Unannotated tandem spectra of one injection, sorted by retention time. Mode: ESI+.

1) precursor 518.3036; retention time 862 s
{(60.0813, 6%), (86.0939, 12%), (104.1070, 100%), (105.1103, 10%), (184.0732, 94%), (185.0747, 12%), (258.1135, 6%), (500.3060, 11%), (501.4082, 6%)}

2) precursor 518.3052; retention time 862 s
{(86.0950, 5%), (104.1066, 84%), (105.1091, 4%), (184.0714, 100%), (500.3092, 7%)}

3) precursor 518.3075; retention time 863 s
{(86.0958, 6%), (104.1065, 88%), (105.1122, 9%), (125.0296, 5%), (184.0748, 100%), (184.1282, 8%), (185.0709, 9%), (185.1063, 5%), (258.1052, 9%), (273.1763, 4%), (500.2963, 9%), (501.2957, 5%)}

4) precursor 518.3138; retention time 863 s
{(86.0918, 7%), (104.1059, 62%), (184.0714, 100%), (185.0820, 4%), (500.3389, 8%), (518.3187, 38%)}

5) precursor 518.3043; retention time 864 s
{(86.1013, 6%), (104.1080, 62%), (105.1103, 9%), (141.0751, 4%), (184.0732, 100%), (185.0772, 9%), (258.1162, 5%), (263.2183, 5%), (500.3183, 8%)}

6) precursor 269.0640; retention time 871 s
{(95.0134, 50%), (103.0505, 16%), (105.0858, 15%), (131.0462, 51%), (167.0363, 100%), (213.1779, 12%), (226.0613, 28%), (254.0536, 19%)}

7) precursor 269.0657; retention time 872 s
{(85.0647, 19%), (95.0155, 34%), (109.0910, 17%), (123.1075, 16%), (129.0361, 15%), (131.0477, 68%), (132.0590, 17%), (133.1194, 17%), (167.0350, 100%), (168.0381, 17%), (226.0593, 61%), (235.1466, 15%), (254.0644, 25%)}

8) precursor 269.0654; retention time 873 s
{(85.0661, 11%), (95.0127, 30%), (131.0490, 36%), (139.0673, 11%), (167.0330, 100%), (226.0604, 34%), (254.0538, 19%)}

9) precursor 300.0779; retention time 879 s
{(69.0704, 18%), (81.0720, 26%), (93.0712, 22%), (95.0491, 18%), (95.0857, 26%), (105.0722, 24%), (107.0859, 42%), (119.0840, 50%), (121.1001, 19%), (131.0855, 32%), (133.1007, 100%), (135.1186, 35%), (143.0870, 18%), (145.0968, 18%), (147.1232, 24%), (159.1135, 30%), (161.1331, 20%), (187.1454, 19%), (201.1575, 20%), (256.0742, 48%), (284.0685, 86%), (285.0698, 21%)}

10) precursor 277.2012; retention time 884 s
{(67.0546, 25%), (77.0389, 9%), (79.0539, 63%), (81.0686, 21%), (82.0726, 6%), (85.0651, 8%), (91.0524, 30%), (93.0695, 100%), (94.0757, 12%), (95.0829, 22%), (105.0625, 8%), (107.0842, 49%), (109.0995, 19%), (117.0741, 7%), (119.0856, 8%), (121.1039, 24%), (133.0981, 7%), (135.1170, 28%), (145.1000, 6%), (147.1177, 5%), (149.1346, 7%), (161.1385, 5%)}

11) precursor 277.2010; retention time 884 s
{(67.0536, 34%), (69.0699, 14%), (77.0384, 17%), (79.0530, 100%), (81.0681, 27%), (83.0844, 11%), (85.0650, 7%), (91.0539, 23%), (93.0694, 96%), (94.0771, 7%), (95.0859, 33%), (107.0852, 46%), (109.1034, 12%), (119.0844, 7%), (121.1018, 34%), (122.1003, 9%), (131.0860, 6%), (133.0976, 6%), (135.1166, 24%), (149.1318, 7%), (159.1209, 6%), (163.1291, 8%)}

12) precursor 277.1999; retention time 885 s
{(65.0398, 7%), (67.0537, 19%), (69.0695, 18%), (77.0388, 11%), (79.0538, 91%), (80.0557, 7%), (81.0711, 27%), (85.0698, 7%), (91.0534, 30%), (92.0540, 6%), (93.0697, 100%), (95.0878, 22%), (105.0698, 13%), (107.0857, 41%), (109.1024, 12%), (119.0847, 11%), (121.1011, 38%), (132.0873, 6%), (135.1166, 26%), (147.1129, 7%), (171.1174, 8%), (235.1615, 7%)}

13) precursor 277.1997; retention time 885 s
{(67.0530, 22%), (69.0680, 5%), (77.0389, 14%), (79.0542, 68%), (81.0698, 24%), (83.0844, 7%), (91.0527, 27%), (92.0585, 5%), (93.0697, 100%), (94.0738, 6%), (95.0857, 24%), (105.0710, 9%), (107.0837, 45%), (109.1005, 14%), (119.0837, 10%), (121.0976, 38%), (133.1034, 5%), (135.1163, 23%), (136.1209, 6%), (147.1133, 5%), (149.1323, 8%)}

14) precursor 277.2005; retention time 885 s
{(65.0381, 4%), (67.0537, 22%), (69.0680, 8%), (77.0383, 9%), (79.0540, 66%), (81.0709, 22%), (91.0555, 16%), (93.0697, 100%), (94.0737, 8%), (95.0847, 23%), (97.1002, 5%), (105.0720, 9%), (107.0848, 31%), (109.1005, 11%), (119.0903, 5%), (121.1018, 22%), (123.0808, 5%), (133.1010, 11%), (135.1150, 27%)}

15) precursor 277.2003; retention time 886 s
{(67.0568, 12%), (69.0717, 8%), (77.0387, 13%), (79.0541, 64%), (81.0692, 30%), (83.0843, 8%), (91.0531, 33%), (93.0705, 100%), (94.0729, 9%), (95.0849, 25%), (105.0693, 16%), (107.0848, 42%), (108.0897, 6%), (109.1063, 7%), (119.0853, 11%), (121.0999, 26%), (133.1005, 9%), (135.1161, 26%), (136.1161, 8%), (147.1101, 5%), (149.1303, 5%)}

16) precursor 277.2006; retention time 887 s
{(67.0544, 16%), (69.0685, 8%), (77.0365, 11%), (79.0542, 42%), (80.0543, 5%), (81.0699, 19%), (83.0849, 9%), (91.0542, 27%), (93.0700, 100%), (94.0731, 10%), (95.0853, 17%), (97.0989, 5%), (105.0691, 16%), (107.0842, 32%), (109.0985, 6%), (119.0838, 8%), (121.1003, 32%), (129.0771, 4%), (133.0999, 11%), (135.1171, 23%), (149.1315, 7%)}

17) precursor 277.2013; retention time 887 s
{(67.0540, 14%), (69.0675, 10%), (71.0494, 4%), (77.0381, 6%), (79.0531, 69%), (80.0561, 10%), (81.0685, 32%), (83.0861, 6%), (91.0552, 16%), (93.0693, 100%), (94.0694, 10%), (95.0839, 17%), (105.0689, 15%), (106.0710, 5%), (107.0849, 32%), (109.1032, 8%), (119.0867, 10%), (121.1010, 27%), (131.0870, 4%), (133.1005, 8%), (135.1155, 22%), (135.1563, 6%)}

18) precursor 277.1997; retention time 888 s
{(67.0537, 18%), (69.0683, 20%), (77.0382, 15%), (79.0533, 79%), (80.0563, 7%), (81.0695, 26%), (82.0725, 6%), (83.0816, 8%), (91.0543, 34%), (93.0691, 100%), (94.0709, 6%), (95.0849, 24%), (105.0724, 11%), (107.0847, 33%), (109.0994, 14%), (119.0875, 6%), (121.1006, 44%), (135.1174, 23%), (145.1025, 5%), (149.1291, 12%), (159.1139, 6%), (171.1131, 5%)}

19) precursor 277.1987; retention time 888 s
{(67.0531, 26%), (69.0713, 14%), (77.0369, 22%), (79.0537, 76%), (81.0688, 30%), (83.0419, 6%), (91.0539, 27%), (93.0706, 100%), (94.0738, 8%), (95.0854, 21%), (96.0896, 6%), (97.0993, 9%), (105.0685, 11%), (107.0847, 53%), (109.0996, 9%), (119.0841, 9%), (121.1018, 42%), (123.0725, 6%), (133.0984, 17%), (134.1049, 6%), (135.1165, 24%), (163.1437, 6%)}

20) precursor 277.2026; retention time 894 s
{(67.0534, 30%), (69.0680, 11%), (71.0511, 7%), (77.0379, 15%), (79.0538, 68%), (81.0689, 34%), (83.0860, 14%), (91.0537, 35%), (93.0690, 100%), (94.0759, 9%), (95.0855, 34%), (105.0696, 13%), (107.0875, 43%), (108.0895, 6%), (109.1009, 9%), (121.1018, 28%), (122.1075, 6%), (131.0812, 8%), (133.1014, 11%), (135.1152, 30%), (147.1108, 10%), (149.1291, 8%)}

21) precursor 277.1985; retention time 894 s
{(67.0526, 14%), (69.0699, 11%), (77.0385, 11%), (79.0532, 100%), (80.0556, 5%), (81.0695, 22%), (82.0742, 6%), (83.0867, 6%), (91.0541, 29%), (92.0604, 8%), (93.0710, 96%), (94.0705, 5%), (95.0849, 39%), (105.0685, 13%), (107.0848, 60%), (109.1045, 6%), (119.0873, 13%), (121.1014, 27%), (133.0991, 11%), (135.1176, 20%), (136.1177, 9%), (149.1311, 6%)}

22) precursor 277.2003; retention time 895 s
{(67.0537, 27%), (69.0693, 8%), (71.0484, 4%), (77.0376, 15%), (79.0531, 57%), (80.0572, 7%), (81.0690, 23%), (83.0871, 9%), (91.0549, 23%), (93.0698, 100%), (94.0717, 5%), (95.0845, 22%), (105.0692, 16%), (107.0859, 39%), (109.1011, 12%), (119.0835, 11%), (121.1024, 23%), (133.1058, 7%), (135.1163, 23%), (149.1381, 5%), (161.1311, 4%)}

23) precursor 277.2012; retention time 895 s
{(67.0546, 25%), (69.0686, 15%), (77.0388, 14%), (79.0537, 70%), (81.0693, 26%), (91.0547, 26%), (93.0698, 100%), (94.0730, 9%), (95.0867, 15%), (105.0697, 11%), (107.0848, 33%), (109.1006, 14%), (119.0830, 11%), (121.1011, 27%), (123.1062, 5%), (133.1022, 10%), (135.1161, 25%), (149.1392, 5%), (161.1254, 4%)}

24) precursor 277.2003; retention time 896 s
{(67.0535, 24%), (69.0689, 9%), (71.0490, 5%), (77.0378, 11%), (79.0531, 64%), (81.0702, 25%), (83.0852, 4%), (91.0548, 27%), (93.0696, 100%), (94.0736, 11%), (95.0851, 18%), (97.1038, 7%), (105.0714, 10%), (107.0860, 33%), (108.0883, 5%), (109.0998, 9%), (119.0847, 8%), (121.1019, 23%), (133.1031, 8%), (135.1157, 28%), (147.1188, 5%), (149.1371, 6%)}

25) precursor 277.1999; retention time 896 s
{(67.0546, 14%), (69.0693, 7%), (77.0395, 12%), (79.0534, 66%), (81.0690, 21%), (83.0848, 8%), (91.0543, 22%), (93.0694, 100%), (94.0729, 8%), (95.0837, 19%), (97.1007, 4%), (105.0702, 8%), (107.0857, 28%), (109.1017, 8%), (110.1026, 4%), (119.0832, 9%), (121.1007, 30%), (131.0843, 5%), (133.0991, 11%), (135.1150, 19%), (147.1142, 5%), (149.1270, 5%)}

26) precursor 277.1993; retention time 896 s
{(67.0534, 28%), (69.0684, 20%), (77.0381, 17%), (79.0532, 74%), (80.0557, 12%), (81.0699, 25%), (83.0846, 6%), (91.0573, 25%), (93.0693, 100%), (95.0859, 17%), (105.0688, 11%), (107.0858, 51%), (109.0998, 10%), (119.0830, 8%), (121.1000, 34%), (133.1002, 6%), (135.1173, 21%)}

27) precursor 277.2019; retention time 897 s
{(67.0544, 19%), (69.0676, 11%), (77.0359, 9%), (79.0535, 69%), (80.0580, 5%), (81.0690, 31%), (91.0542, 17%), (93.0692, 100%), (94.0711, 6%), (95.0830, 21%), (105.0716, 12%), (107.0859, 44%), (108.0936, 5%), (119.0853, 11%), (121.1001, 26%), (122.1022, 10%), (131.0814, 7%), (133.1025, 9%), (135.1183, 24%), (147.1163, 7%), (149.1320, 6%), (161.1282, 5%)}

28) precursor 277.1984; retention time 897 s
{(67.0538, 21%), (69.0691, 12%), (77.0374, 11%), (79.0543, 57%), (81.0684, 22%), (83.0854, 4%), (91.0539, 27%), (93.0694, 100%), (95.0867, 14%), (97.0630, 5%), (105.0705, 17%), (107.0855, 29%), (108.0917, 4%), (109.1020, 13%), (119.0846, 8%), (121.1006, 34%), (123.1181, 4%), (135.1151, 20%), (143.0869, 4%), (149.1312, 9%), (161.1250, 5%)}

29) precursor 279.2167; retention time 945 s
{(67.0539, 74%), (79.0520, 10%), (81.0691, 100%), (81.1004, 9%), (82.0721, 5%), (83.0868, 7%), (91.0510, 5%), (93.0668, 8%), (94.0750, 4%), (95.0846, 77%), (105.0785, 6%), (107.0836, 8%), (109.1012, 22%), (117.0676, 4%), (121.0996, 11%), (123.1163, 9%), (135.1113, 7%), (137.1327, 8%), (151.1454, 5%), (171.1118, 4%), (173.1343, 4%), (201.1495, 5%)}

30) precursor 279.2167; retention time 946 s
{(67.0539, 82%), (69.0700, 8%), (79.0534, 14%), (81.0695, 100%), (82.0718, 6%), (83.0857, 8%), (85.0622, 4%), (93.0683, 7%), (95.0851, 93%), (96.0900, 5%), (105.0670, 5%), (107.0825, 6%), (109.1029, 24%), (119.0837, 5%), (121.0985, 6%), (123.1167, 12%), (131.0946, 5%), (133.0988, 6%), (147.1143, 6%), (149.1296, 5%), (159.1104, 4%)}

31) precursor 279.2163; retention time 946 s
{(65.0353, 4%), (67.0539, 73%), (68.0537, 4%), (69.0729, 6%), (79.0527, 8%), (81.0699, 100%), (82.0741, 9%), (83.0830, 4%), (91.0550, 4%), (93.0691, 9%), (95.0852, 69%), (107.0861, 6%), (109.0994, 26%), (121.1011, 8%), (123.1135, 10%), (135.1170, 6%), (137.1314, 6%)}

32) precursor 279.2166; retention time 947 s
{(67.0537, 98%), (68.0569, 4%), (79.0537, 18%), (81.0700, 100%), (82.0732, 11%), (83.0843, 9%), (93.0703, 17%), (95.0855, 99%), (96.0899, 9%), (107.0843, 9%), (109.0998, 20%), (119.0837, 5%), (121.0978, 12%), (123.1149, 8%), (131.0865, 10%), (135.1173, 6%), (137.1300, 8%), (149.1380, 4%), (163.1434, 4%)}

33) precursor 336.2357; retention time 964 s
{(95.0875, 9%), (109.1008, 12%), (125.0948, 6%), (133.0989, 13%), (145.0986, 5%), (159.1092, 8%), (175.1412, 13%), (187.1399, 5%), (189.1604, 7%), (203.1456, 5%), (207.1323, 7%), (215.1764, 5%), (227.1788, 8%), (255.2096, 25%), (273.2203, 100%), (274.2258, 16%), (275.2252, 6%), (283.2052, 10%), (283.2552, 10%), (301.2182, 48%), (302.2205, 13%), (303.2248, 13%)}

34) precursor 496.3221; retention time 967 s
{(57.0702, 6%), (86.0979, 6%), (104.1065, 100%), (184.0729, 68%), (185.0717, 12%), (277.2225, 6%), (379.1954, 6%), (478.3342, 5%)}

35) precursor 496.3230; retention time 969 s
{(104.1066, 66%), (105.1150, 4%), (184.0739, 100%), (185.0712, 6%), (258.1159, 9%)}

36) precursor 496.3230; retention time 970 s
{(86.0935, 5%), (104.1068, 78%), (125.0010, 4%), (181.0247, 5%), (184.0733, 100%), (185.0743, 5%), (313.2774, 4%), (478.3239, 5%)}

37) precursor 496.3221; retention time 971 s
{(86.0974, 9%), (104.1071, 51%), (105.1119, 4%), (184.0731, 100%), (185.0784, 10%), (313.2610, 5%), (478.3359, 12%)}

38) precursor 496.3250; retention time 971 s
{(86.0959, 4%), (104.1063, 62%), (184.0726, 100%), (478.3346, 5%)}

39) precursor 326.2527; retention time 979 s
{(81.0699, 5%), (95.0859, 7%), (97.0673, 10%), (109.0974, 5%), (111.0755, 8%), (123.0840, 6%), (135.1130, 6%), (137.1001, 6%), (147.1199, 8%), (149.1396, 5%), (151.1100, 18%), (152.1195, 5%), (161.1286, 7%), (165.1602, 11%), (167.1355, 4%), (175.1438, 6%), (179.1436, 4%), (245.2256, 39%), (246.2387, 4%), (263.2351, 100%), (264.2385, 25%), (291.2316, 5%)}

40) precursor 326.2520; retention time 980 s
{(95.0856, 6%), (97.0649, 9%), (111.0809, 11%), (121.1022, 6%), (123.0832, 10%), (135.1146, 6%), (147.1192, 5%), (149.1292, 11%), (151.1112, 12%), (153.1258, 7%), (165.1649, 21%), (167.1446, 5%), (177.1642, 6%), (189.1669, 6%), (190.1622, 6%), (193.1535, 7%), (205.1918, 5%), (245.2250, 33%), (246.2381, 6%), (263.2359, 100%), (264.2386, 26%), (291.2319, 10%)}

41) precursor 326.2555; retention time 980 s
{(97.0026, 4%), (97.0646, 9%), (111.0807, 8%), (119.0859, 5%), (121.0980, 6%), (135.1186, 5%), (147.1180, 7%), (149.1320, 9%), (150.1315, 6%), (151.1101, 15%), (157.0944, 4%), (161.1310, 6%), (165.1307, 10%), (165.1620, 22%), (179.1429, 6%), (189.1643, 6%), (207.1700, 6%), (245.2270, 41%), (246.2261, 9%), (263.2337, 100%), (264.2395, 23%), (265.2272, 5%)}

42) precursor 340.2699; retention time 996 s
{(81.0697, 36%), (95.0850, 39%), (109.1013, 34%), (121.1017, 29%), (123.1159, 26%), (135.1158, 65%), (149.1328, 46%), (163.1468, 38%), (173.1329, 14%), (177.1626, 13%), (191.1408, 13%), (195.1374, 27%), (209.1539, 31%), (223.1719, 21%), (235.1646, 14%), (249.1857, 22%), (269.2280, 17%), (287.2342, 38%), (303.2287, 15%), (305.2475, 100%), (306.2422, 17%), (306.2754, 16%)}

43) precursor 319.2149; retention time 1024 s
{(91.0538, 37%), (95.0840, 7%), (101.0589, 6%), (105.0675, 8%), (107.0912, 6%), (121.1018, 4%), (123.1154, 8%), (125.0968, 4%), (129.0550, 4%), (133.1006, 100%), (134.1063, 13%), (135.1102, 4%), (139.1051, 5%), (141.1275, 7%), (147.1155, 5%), (149.0886, 5%), (161.1313, 4%), (173.1317, 5%), (175.1467, 10%), (273.2258, 5%), (301.2111, 6%)}

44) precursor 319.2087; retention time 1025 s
{(69.0701, 6%), (81.0691, 9%), (91.0540, 36%), (93.0698, 5%), (97.0641, 6%), (101.0577, 9%), (105.0717, 5%), (107.0878, 5%), (109.0998, 5%), (119.0821, 5%), (121.0997, 5%), (123.1167, 11%), (133.1004, 100%), (134.1052, 8%), (141.1260, 6%), (149.1387, 5%), (163.1117, 5%), (175.1465, 8%), (189.1235, 5%), (203.1358, 5%), (273.2311, 4%), (301.2194, 6%)}

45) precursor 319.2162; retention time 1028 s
{(81.0701, 9%), (91.0557, 30%), (95.0857, 10%), (97.1029, 4%), (105.0718, 6%), (107.0843, 6%), (123.1159, 12%), (133.1003, 100%), (134.1033, 12%), (141.1293, 7%), (157.0949, 5%), (175.1505, 9%), (177.1275, 13%), (185.1285, 7%), (186.1336, 4%), (187.1506, 4%), (189.1263, 5%), (199.1444, 7%), (203.1405, 10%), (255.2051, 13%), (273.2174, 8%), (301.2122, 7%)}

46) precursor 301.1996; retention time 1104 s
{(81.0694, 22%), (91.0538, 27%), (93.0704, 17%), (95.0861, 27%), (105.0697, 53%), (107.0868, 16%), (109.0989, 17%), (119.0863, 18%), (121.0647, 23%), (121.1008, 38%), (123.1159, 16%), (131.0844, 30%), (133.1008, 60%), (145.0981, 22%), (147.1161, 16%), (149.0961, 100%), (161.1307, 22%), (167.1058, 29%), (171.0781, 14%), (189.1608, 21%), (201.1660, 27%), (202.1672, 24%)}

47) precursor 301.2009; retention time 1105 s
{(67.0520, 16%), (81.0694, 14%), (91.0550, 17%), (95.0863, 23%), (105.0678, 29%), (107.0839, 20%), (119.0816, 23%), (121.0628, 19%), (121.1003, 48%), (123.1145, 18%), (131.0813, 26%), (133.1003, 38%), (135.1138, 14%), (139.1097, 13%), (145.0994, 34%), (149.0970, 100%), (150.1001, 13%), (167.1070, 19%), (173.1334, 31%), (201.1616, 22%), (202.1719, 17%), (213.1265, 14%)}

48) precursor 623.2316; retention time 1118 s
{(287.2187, 18%), (401.2451, 22%), (545.1918, 23%), (602.3644, 22%), (605.2542, 100%), (606.2321, 36%), (606.3120, 22%)}

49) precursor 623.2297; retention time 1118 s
{(217.1782, 5%), (250.1805, 6%), (475.1705, 5%), (545.2137, 14%), (571.4133, 6%), (573.2076, 6%), (574.1876, 4%), (605.2363, 32%), (606.2292, 16%), (623.2389, 100%)}

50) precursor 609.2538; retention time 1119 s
{(125.0870, 93%), (190.1133, 89%), (292.1818, 91%), (357.2224, 100%)}

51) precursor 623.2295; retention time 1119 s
{(132.0717, 10%), (545.2135, 27%), (546.6649, 13%), (563.2313, 12%), (605.2357, 100%), (606.2313, 56%)}

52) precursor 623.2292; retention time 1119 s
{(500.2194, 11%), (545.2025, 44%), (545.3016, 12%), (546.2396, 17%), (571.4937, 12%), (573.2025, 18%), (578.2233, 15%), (605.2379, 100%), (605.3739, 11%), (606.2364, 37%)}

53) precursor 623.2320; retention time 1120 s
{(254.2018, 14%), (363.1467, 17%), (545.2084, 50%), (574.2234, 16%), (605.2476, 100%), (606.2347, 58%), (607.2249, 28%), (607.3286, 19%)}

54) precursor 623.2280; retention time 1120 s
{(545.3146, 15%), (546.2203, 14%), (546.3196, 11%), (573.2040, 10%), (590.3773, 11%), (605.2357, 100%), (606.2316, 38%), (607.2462, 14%)}

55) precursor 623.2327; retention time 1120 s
{(462.3271, 11%), (545.2175, 26%), (545.2951, 12%), (556.1746, 12%), (571.5333, 12%), (605.2415, 100%), (606.2330, 31%), (606.2883, 24%), (607.2770, 15%)}

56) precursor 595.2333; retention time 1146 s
{(109.1023, 70%), (359.0769, 84%), (447.2846, 79%), (535.2299, 100%)}

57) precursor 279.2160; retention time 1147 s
{(65.0424, 7%), (67.0539, 63%), (68.0587, 8%), (69.0676, 15%), (79.0564, 10%), (81.0698, 100%), (82.0732, 18%), (91.0523, 7%), (93.0701, 15%), (95.0870, 67%), (107.0847, 9%), (109.0990, 38%), (123.1161, 17%), (135.0809, 7%), (136.1201, 8%), (137.1289, 7%), (147.0782, 6%), (147.1151, 5%), (151.1095, 6%), (163.1445, 6%)}

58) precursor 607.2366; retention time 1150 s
{(547.2307, 100%), (579.2438, 60%)}

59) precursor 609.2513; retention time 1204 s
{(179.1415, 48%), (503.2590, 41%), (531.3144, 40%), (577.2483, 53%), (578.2015, 43%), (591.2774, 100%), (592.2712, 48%)}

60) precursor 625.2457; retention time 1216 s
{(299.1384, 71%), (443.0531, 54%), (466.2211, 60%), (522.2266, 72%), (538.2545, 100%), (609.2284, 56%)}

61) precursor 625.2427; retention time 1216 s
{(269.2293, 43%), (272.2818, 43%), (475.2892, 36%), (538.2554, 100%), (538.3710, 36%), (565.3869, 36%), (565.4423, 40%), (566.2399, 63%), (607.2706, 73%), (609.2618, 37%), (623.3168, 38%)}

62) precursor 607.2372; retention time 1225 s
{(269.3021, 52%), (288.3167, 54%), (547.2408, 100%)}

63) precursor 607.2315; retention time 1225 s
{(147.0780, 56%), (243.1612, 55%), (451.3520, 56%), (547.2310, 100%), (548.3073, 56%), (605.4799, 63%)}

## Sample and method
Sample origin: Eremophila perglandulosa
MS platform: micrOTOF-Q II
Phylogenetic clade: h
Material: leaf extract
Setting: eremean
Project: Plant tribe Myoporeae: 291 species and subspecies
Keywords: Eremophila, Scrophulariaceae, Myoporeae, diterpenoid, serrulatane, viscidane
